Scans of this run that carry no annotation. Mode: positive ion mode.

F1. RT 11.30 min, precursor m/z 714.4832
strong (>30%): 164.9236 232.9075 576.4966 578.5064 579.5156
medium (5-30%): 137.0592 142.9379 216.9259 217.1242 235.1333 250.1452 379.1596 511.2514 577.4937 579.4368 580.5165 593.3712 656.5430

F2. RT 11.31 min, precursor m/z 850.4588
strong (>30%): 226.9506
medium (5-30%): 90.9785 109.1045 137.0608 158.9702 163.0015 175.0395 202.9836 227.9434 230.9778 232.9098 267.1329 294.9340 300.8776 432.7711 578.4952 579.5002 785.6028

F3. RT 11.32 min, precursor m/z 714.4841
strong (>30%): 232.9092 576.4885 578.5039 579.5080
medium (5-30%): 125.0669 162.9988 164.9239 195.0993 197.0753 237.1110 249.1554 265.0935 572.5263 577.4907 578.4432 580.5120 583.3514 712.5970

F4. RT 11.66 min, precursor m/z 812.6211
strong (>30%): 812.6252
medium (5-30%): 175.0344
weak (<5%): 103.0811 123.0435 158.9674 181.0823 184.0759 237.0305 253.1038 293.1172 351.1745 434.3845 449.2469 451.2181 453.2007 473.1418 640.4808 673.5300

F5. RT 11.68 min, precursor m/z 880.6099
strong (>30%): 812.6208 813.6289
medium (5-30%): 814.6327 834.5952
weak (<5%): 101.0646 226.9445 233.1872 238.2248 255.1248 275.1964 323.1456 331.2232 441.2451 487.4798 813.5564 815.6550 835.6058 878.7288

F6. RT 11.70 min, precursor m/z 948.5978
strong (>30%): 812.6221 813.6260
medium (5-30%): 814.6296
weak (<5%): 877.7236 878.7344 879.7426 880.7399 881.7440

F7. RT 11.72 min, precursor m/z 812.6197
strong (>30%): 812.6187
weak (<5%): 115.0814 145.0514 165.0897 175.0956 181.0826 213.1139 218.9149 311.1440 352.1434 409.1838 435.2081 453.2903 497.2212 632.5428 672.4321 719.4836 771.4942

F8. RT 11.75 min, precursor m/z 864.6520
strong (>30%): 864.6572
medium (5-30%): 127.1525 135.0054 226.9553 281.1237 391.2654 477.2139 483.1302 491.1962 491.2935

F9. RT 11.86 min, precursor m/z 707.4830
strong (>30%): 639.4924 640.4915
medium (5-30%): 115.0875 195.0993 223.0914 259.0517 275.2051 283.1699 337.2693 349.1565 359.2612 402.0801 409.2076 495.2622 552.3374 607.3845 641.4908 663.4497

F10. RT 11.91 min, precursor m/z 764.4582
strong (>30%): 158.9649 226.9527
medium (5-30%): 90.9804 97.0666 101.0827 184.0731 211.0917 228.9606 229.0780 253.1080 287.0369 293.1154 324.1705 351.2349 368.1559 560.4958 561.5009 640.4948

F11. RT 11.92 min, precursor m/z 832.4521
strong (>30%): 226.9523
medium (5-30%): 132.0498 158.9653 222.1601 293.1300 294.9376 560.4958 737.5156
weak (<5%): 86.1035 146.9847 205.1439 207.1002 208.1454 223.1405 231.1729 291.1204 295.1528 675.5108

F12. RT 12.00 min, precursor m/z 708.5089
strong (>30%): 495.2664 551.3303 607.3920 608.3934 663.4565
medium (5-30%): 439.2057 440.2021 496.2690 552.3307 553.3321 609.3936 664.4594 665.4683
weak (<5%): 123.1183 421.2701 495.1394 554.3416 639.4957

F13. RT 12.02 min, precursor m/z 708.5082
strong (>30%): 495.2668 551.3316 552.3326 607.3919 608.3951 663.4579
medium (5-30%): 439.2029 496.2665 553.3301 609.3941 664.4606 665.4598
weak (<5%): 383.1450 495.1460 497.2763 664.3511 708.5151

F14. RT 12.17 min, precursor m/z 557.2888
strong (>30%): 120.1075 138.0593 165.0916 179.0726 181.1184 193.0743 195.0992 217.0319 235.1315 243.1283 277.1478 328.1569 335.1661 397.1758 527.2533 555.3619

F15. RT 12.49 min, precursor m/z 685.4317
strong (>30%): 615.6984 616.7003
medium (5-30%): 91.0115 103.0394 179.1307 181.1534 189.1064 192.1630 239.1672 265.1991 281.2278 307.2521 325.2693 325.3083 481.4239 482.4215 617.6912 683.8371

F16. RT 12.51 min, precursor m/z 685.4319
strong (>30%): 615.6906 616.6987
medium (5-30%): 194.1517 237.2247 245.1960 251.2009 295.2494 301.3085 311.2994 323.2407 381.3048 508.4952 617.6956 683.7656 683.8176
weak (<5%): 138.0851 325.3102 459.2769

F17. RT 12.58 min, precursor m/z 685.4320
strong (>30%): 237.1747 615.6646 616.6562
medium (5-30%): 191.0814 196.9650 207.1966 209.1315 223.1586 267.1945 277.2141 311.2440 345.2251 355.2328 363.2395 393.3064 617.6493 682.5301 683.7679

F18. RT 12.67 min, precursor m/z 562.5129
strong (>30%): 123.0725 123.1094 175.0756 219.1456 237.1600 309.1992 313.3467 377.2387 559.6401 560.6376
medium (5-30%): 99.1088 109.1322 131.0400 308.3672 393.3753

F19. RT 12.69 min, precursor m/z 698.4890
strong (>30%): 562.6296
medium (5-30%): 155.1003 177.0387 177.1303 182.1325 191.0683 195.1378 209.1172 255.1883 299.1716 311.2490 323.2355 339.2124 357.1931 381.2382 560.6115 563.6436 695.5142

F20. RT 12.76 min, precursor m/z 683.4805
strong (>30%): 615.5952 616.5895
medium (5-30%): 135.0246 167.0902 269.0972 281.1881 303.2865 313.3197 314.3461 337.2143 337.3376 405.2729 607.4889 617.5978
weak (<5%): 137.0821 181.1049 193.1126 253.1382

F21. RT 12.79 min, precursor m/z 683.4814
strong (>30%): 615.5896 616.5929
medium (5-30%): 195.1260 221.1513 237.1506 251.1675 267.1971 295.1937 481.3493 607.4776 617.5941
weak (<5%): 155.0903 163.1353 279.2038 323.1906 337.3305 359.3119 663.5357

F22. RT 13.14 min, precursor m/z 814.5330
strong (>30%): 164.0082 184.0729 673.5173 812.6237 814.5277
medium (5-30%): 120.9687 146.0010 146.9863 461.2762 482.2696 487.2160 651.5262 674.5251 675.5096 769.4882 771.4820 772.4961 812.5433

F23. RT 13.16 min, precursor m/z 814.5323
strong (>30%): 164.0105 184.0736 673.5092 814.5381
medium (5-30%): 120.9672 185.0768 651.5273 652.5306 674.5137 771.4875 772.4925 811.5954 812.5057 812.6156
weak (<5%): 146.9799 487.2249 627.5258 675.5036

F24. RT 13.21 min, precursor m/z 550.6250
strong (>30%): 550.6196
medium (5-30%): 79.0588 120.9694 121.1127 146.9842 164.0106 208.0006 341.2987 426.2847 435.2322 443.2500 449.2450 450.2322 461.2614 462.2572 481.2280 481.2665 482.2767

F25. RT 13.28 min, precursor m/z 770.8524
strong (>30%): 226.9509 362.9232
medium (5-30%): 158.9639 200.9508 227.9526 294.9474 430.9150
weak (<5%): 227.9301 292.9168 295.9346 336.9239 378.9223 404.9006 453.2286 498.2064 590.4774 627.5349 640.8395

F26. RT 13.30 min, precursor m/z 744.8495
strong (>30%): 200.9525 226.9515 336.9268
medium (5-30%): 148.9226 158.9606 184.0709 201.9612 280.8934 376.8813 378.9092 402.9925 404.9151 472.9003 541.8804 577.8524 650.8540 668.7362 723.7862

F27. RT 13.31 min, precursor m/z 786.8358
strong (>30%): 184.0750
medium (5-30%): 146.9831 158.9678 185.0766 226.9519 310.9310 378.9150 446.9000 784.5829
weak (<5%): 186.0866 200.9278 200.9540 278.8932 472.9042 512.8283 514.8897 540.8922 601.5143

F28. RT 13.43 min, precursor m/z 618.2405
strong (>30%): 132.0287 278.8950 415.9742 477.9891 487.2809 539.9971
medium (5-30%): 158.9685 184.0665 224.9867 277.9317 285.9513 327.0842 344.9139 393.9628 479.7311 504.2622 512.8386

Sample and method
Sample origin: Mus musculus
Mass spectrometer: maXis 4G
Preparation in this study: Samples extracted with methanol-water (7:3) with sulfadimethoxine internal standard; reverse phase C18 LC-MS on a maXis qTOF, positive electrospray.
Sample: material: colon; extract: methanol-water (7:3); treatment: glycocholic acid gavage
Title: Bile acids gavage experiment
